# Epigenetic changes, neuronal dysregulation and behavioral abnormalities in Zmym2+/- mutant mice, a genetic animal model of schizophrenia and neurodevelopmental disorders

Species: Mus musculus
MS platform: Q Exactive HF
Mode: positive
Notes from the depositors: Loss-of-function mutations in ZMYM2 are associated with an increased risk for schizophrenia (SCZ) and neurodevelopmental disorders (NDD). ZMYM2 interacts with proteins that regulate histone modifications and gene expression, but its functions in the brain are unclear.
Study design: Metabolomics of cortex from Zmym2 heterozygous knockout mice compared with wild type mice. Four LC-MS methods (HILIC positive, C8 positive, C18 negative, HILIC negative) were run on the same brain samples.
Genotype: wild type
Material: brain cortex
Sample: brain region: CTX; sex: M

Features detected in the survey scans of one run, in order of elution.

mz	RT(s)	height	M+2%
198.186	525	1.8e6	-
261.145	525	1.3e6	-
153.033	525	7.7e5	-
102.128	525	5.7e5	-
90.055	526	5.1e5	-
100.076	526	2.2e6	-
198.186	527	1.7e6	-
130.050	527	6.1e5	-
102.128	527	5.1e5	-
124.087	527	2.4e6	-
245.161	527	1.9e6	-
128.020	527	1.6e6	-
185.984	527	7.8e5	-
169.046	528	5.3e5	-
94.045	528	5.8e5	-
134.045	528	7.7e5	-
184.986	529	1.5e6	-
148.061	529	1.3e6	-
83.060	529	4.4e5	-
74.097	529	2.7e6	-
112.006	529	1.2e6	-
265.016	529	1.1e6	-
147.077	529	1.1e6	-
169.046	529	6.8e5	-
223.989	529	4.8e5	-
128.020	530	2.8e6	15
105.110	530	1.1e6	-
100.076	530	2.1e6	-
94.045	530	7.5e5	-
192.062	530	5.1e5	-
242.000	530	4.1e5	-
152.036	530	2.9e6	-
114.067	530	2.1e6	-
146.118	530	7.9e5	-
123.041	530	4.6e5	-
266.016	530	2.8e5	-
184.986	530	1.4e6	-
82.537	531	8.7e5	-
90.055	531	4.6e5	-
143.959	531	3.7e5	-
128.020	531	2.5e6	-
114.067	531	1.9e6	-
134.045	531	7.4e5	-
169.046	531	7.2e5	-
267.013	531	3.2e5	-
105.111	531	1.1e6	-
111.010	532	9.7e5	-
85.028	532	5.9e5	-
148.061	533	1.2e6	-
118.087	533	8.9e5	-
146.118	533	2.5e6	-
100.076	533	2.2e6	-
124.087	533	1.9e6	-
152.036	533	2.1e6	-
85.028	533	1.2e6	-
198.186	534	1.7e6	-
242.079	534	3.2e5	-
74.096	534	2.7e6	-
170.033	534	1.8e6	-
114.067	534	1.7e6	-
205.121	534	8.4e5	25
102.128	534	5.1e5	-
85.028	534	1.2e6	-
148.061	534	1.1e6	-
184.986	534	1.1e6	-
145.050	535	2.9e5	-
118.086	535	8.5e5	-
198.185	535	2.0e6	-
144.957	535	3.5e5	-
288.290	536	6.4e5	-
100.076	536	2.2e6	-
148.061	536	1.1e6	-
134.045	536	6.7e5	-
114.066	536	1.9e6	-
196.170	536	1.1e6	-
316.321	537	2.9e5	-
124.087	538	1.9e6	-
114.067	538	1.8e6	-
118.087	538	1.1e6	-
185.984	538	7.3e5	-
170.033	538	3.1e6	-
134.045	538	7.3e5	-
158.027	539	4.8e5	-
87.044	539	3.2e5	-
198.186	539	2.0e6	-
164.120	540	5.0e5	-
114.066	540	2.0e6	-
147.115	540	3.6e5	-
163.110	540	1.3e6	-
141.001	541	3.1e5	-
124.087	541	1.9e6	-
184.095	541	5.7e5	-
74.097	541	2.4e6	-
144.982	541	4.1e5	-
200.069	541	9.6e5	-
323.217	541	7.5e5	-
146.122	541	2.9e5	-
138.055	542	2.2e6	-
146.121	542	4.1e5	-
102.128	542	5.2e5	-
102.091	542	4.9e5	-
103.039	543	3.8e5	-
204.123	543	3.0e6	-
100.076	543	2.2e6	-
165.120	543	3.9e5	-
162.120	544	9.6e5	-
248.149	544	9.4e5	-
145.170	544	2.9e5	-
162.151	544	5.9e5	-
123.056	544	3.8e5	-
141.066	545	7.9e5	-
143.082	545	4.6e5	-
204.123	545	1.7e6	-
196.170	545	1.1e6	-
176.011	545	8.7e5	-
74.097	546	2.2e6	-
213.124	546	5.0e5	-
176.128	546	4.6e5	-
84.960	546	9.4e5	-
151.035	546	2.1e6	-
198.186	546	1.7e6	-
196.170	547	1.1e6	-
143.997	547	4.1e5	-
74.097	547	2.3e6	-
124.087	547	1.7e6	-
114.067	547	1.6e6	-
170.033	547	1.5e6	-
156.042	547	7.7e5	-
153.033	547	3.0e5	-
143.082	548	2.5e6	-
84.960	548	1.0e6	-
124.087	549	1.7e6	-
102.128	549	4.0e5	-
84.960	549	1.2e6	-
105.111	549	3.4e5	-
156.042	550	2.7e6	-
100.076	550	2.2e6	-
114.067	550	1.7e6	-
134.045	550	5.4e5	-
140.068	551	6.1e5	-
184.986	551	5.8e5	-
198.186	551	1.9e6	-
148.061	551	8.5e5	-
249.156	551	3.2e5	-
156.042	551	2.7e6	-
74.097	551	2.2e6	-
114.067	551	1.5e6	-
151.035	551	1.2e6	-
102.128	551	3.8e5	-
163.116	552	1.1e6	-
143.997	552	4.7e5	-
170.033	552	8.1e5	-
84.960	553	1.2e6	-
100.076	554	2.2e6	-
196.170	554	9.9e5	-
184.986	554	5.0e5	-
134.045	555	4.9e5	-
143.997	555	5.4e5	-
158.027	555	4.7e5	-
146.118	555	8.5e5	-
170.033	556	7.6e5	-
198.186	556	1.7e6	-
196.170	556	1.0e6	-
265.177	556	8.6e5	-
74.097	556	2.1e6	-
142.027	556	1.6e6	-
119.090	556	5.3e5	-
184.986	558	4.4e5	-
100.076	558	2.1e6	-
204.123	558	1.5e6	-
170.033	558	1.1e6	-
196.170	558	1.0e6	-
163.116	558	5.8e5	-
143.997	558	4.9e5	-
134.045	558	4.9e5	-
114.067	558	1.7e6	-
104.071	558	5.9e5	-
133.081	558	3.0e5	-
146.165	558	2.8e5	-
196.170	559	1.0e6	-
146.118	559	7.8e5	-
100.076	559	2.1e6	-
138.055	560	8.0e5	-
148.061	560	7.3e5	-
198.186	560	1.8e6	-
104.107	561	2.9e6	-
124.087	561	1.5e6	-
114.067	561	1.3e6	-
104.071	561	5.5e5	-
184.986	561	4.0e5	-
84.960	561	1.1e6	-
104.107	561	2.7e6	-
100.076	561	2.2e6	-
118.087	562	2.6e6	-
74.097	562	1.9e6	-
196.170	562	1.1e6	-
123.056	562	3.8e5	-
74.097	562	1.9e6	-
146.118	562	7.8e5	-
292.198	562	4.7e5	-
